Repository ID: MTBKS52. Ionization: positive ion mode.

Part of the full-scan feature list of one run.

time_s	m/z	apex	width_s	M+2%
44	254.952	1.7e2	3	-
47	274.881	5.7e2	3	-
47	542.739	4.1e2	3	-
47	544.739	2.4e2	2	-
47	190.919	2.2e2	3	-
47	290.850	3.0e3	4	-
47	206.888	1.9e3	3	-
47	122.926	1.4e3	3	-
47	380.771	5.9e2	2	-
47	208.893	5.2e2	3	-
47	364.798	2.7e2	2	-
47	124.927	2.6e2	3	-
48	532.721	2.6e2	2	-
48	554.656	2.1e2	2	-
48	534.717	1.5e2	2	-
50	185.038	1.5e3	2	-
50	175.123	8.1e2	2	-
50	222.036	2.8e2	3	-
50	105.114	1.9e2	2	-
50	184.079	2.5e2	3	-
50	174.901	2.3e2	4	-
51	174.897	2.0e2	4	-
51	147.079	9.1e2	4	-
51	148.063	8.3e2	6	-
51	104.071	5.5e2	2	-
51	102.057	2.2e2	4	-
51	258.116	1.4e2	4	-
52	130.050	6.4e2	5	-
52	215.023	2.5e2	3	-
52	219.031	3.4e2	4	-
52	203.058	1.6e2	3	-
53	455.116	2.6e3	2	-
53	456.127	4.9e2	2	-
53	457.123	3.7e2	2	-
55	116.070	5.7e2	2	-
55	293.069	3.9e2	4	-
55	348.074	1.3e3	3	-
55	543.138	1.2e3	3	13
55	325.113	8.8e2	3	-
55	343.130	5.1e2	2	-
